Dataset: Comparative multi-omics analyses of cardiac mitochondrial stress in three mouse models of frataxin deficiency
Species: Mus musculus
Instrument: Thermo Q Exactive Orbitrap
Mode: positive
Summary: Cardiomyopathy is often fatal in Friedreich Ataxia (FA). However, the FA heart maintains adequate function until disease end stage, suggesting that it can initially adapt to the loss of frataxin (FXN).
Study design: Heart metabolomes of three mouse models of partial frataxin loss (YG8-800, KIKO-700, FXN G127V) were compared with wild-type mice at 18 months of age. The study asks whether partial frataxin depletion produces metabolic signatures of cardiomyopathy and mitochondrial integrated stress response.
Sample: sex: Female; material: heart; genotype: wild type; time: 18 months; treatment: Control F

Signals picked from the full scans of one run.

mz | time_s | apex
262.111 | 170 | 4.8e4
183.149 | 170 | 4.7e4
424.184 | 170 | 3.3e4
176.128 | 171 | 4.0e5
107.967 | 171 | 1.8e5
189.073 | 171 | 4.9e4
238.111 | 172 | 2.5e5
211.111 | 172 | 7.4e4
384.223 | 172 | 6.6e4
132.011 | 172 | 5.3e4
456.280 | 172 | 4.4e4
359.135 | 172 | 4.2e4
255.159 | 172 | 4.0e4
569.333 | 172 | 3.6e4
461.235 | 172 | 3.3e4
291.141 | 174 | 2.0e5
269.159 | 174 | 1.9e5
314.217 | 174 | 1.8e5
286.186 | 174 | 1.2e5
302.233 | 174 | 8.2e4
227.175 | 174 | 5.1e4
316.196 | 174 | 4.5e4
266.196 | 174 | 3.5e4
446.260 | 174 | 3.1e4
200.092 | 175 | 1.7e5
210.112 | 175 | 6.6e4
232.191 | 175 | 4.9e4
312.217 | 175 | 4.3e4
263.124 | 175 | 4.3e4
525.307 | 175 | 4.1e4
360.201 | 175 | 4.0e4
547.320 | 175 | 3.6e4
376.223 | 175 | 3.6e4
170.081 | 175 | 3.1e4
226.180 | 176 | 3.7e5
130.086 | 176 | 2.9e5
358.259 | 176 | 1.9e5
360.274 | 176 | 1.7e5
143.082 | 176 | 1.3e5
266.173 | 176 | 1.3e5
289.248 | 176 | 9.0e4
300.216 | 176 | 8.7e4
332.071 | 176 | 8.4e4
302.244 | 176 | 7.6e4
356.243 | 176 | 5.9e4
198.185 | 176 | 5.8e4
252.159 | 176 | 4.6e4
503.293 | 176 | 4.1e4
280.175 | 176 | 4.1e4
402.233 | 176 | 3.9e4
622.364 | 176 | 3.3e4
253.142 | 176 | 3.1e4
161.092 | 177 | 4.3e5
298.201 | 177 | 3.4e5
192.087 | 177 | 2.9e5
196.097 | 177 | 1.5e5
190.180 | 177 | 1.3e5
160.097 | 177 | 1.3e5
534.312 | 177 | 1.1e5
340.196 | 177 | 1.0e5
192.123 | 177 | 9.5e4
169.134 | 177 | 7.3e4
283.175 | 177 | 7.1e4
578.338 | 177 | 6.9e4
203.103 | 177 | 6.6e4
618.333 | 177 | 6.5e4
291.155 | 177 | 6.1e4
89.060 | 177 | 5.5e4
407.189 | 177 | 4.9e4
236.149 | 177 | 4.7e4
430.265 | 177 | 4.5e4
310.200 | 177 | 4.4e4
91.052 | 177 | 4.2e4
481.281 | 177 | 3.6e4
215.103 | 177 | 3.1e4
265.139 | 179 | 3.5e5
342.239 | 179 | 9.5e4
353.232 | 179 | 7.8e4
267.127 | 179 | 6.8e4
230.175 | 179 | 6.3e4
183.113 | 179 | 5.3e4
206.139 | 179 | 5.2e4
574.307 | 179 | 5.0e4
183.074 | 179 | 4.8e4
328.212 | 179 | 4.1e4
222.149 | 179 | 4.0e4
533.326 | 179 | 3.7e4
256.154 | 179 | 3.5e4
126.022 | 180 | 2.3e5
490.286 | 180 | 1.4e5
155.118 | 180 | 1.4e5
270.191 | 180 | 8.9e4
132.077 | 180 | 8.8e4
248.164 | 180 | 8.7e4
225.133 | 180 | 6.8e4
202.107 | 180 | 5.1e4
157.097 | 180 | 4.6e4
264.098 | 180 | 3.9e4
284.185 | 180 | 3.9e4
168.113 | 180 | 3.6e4
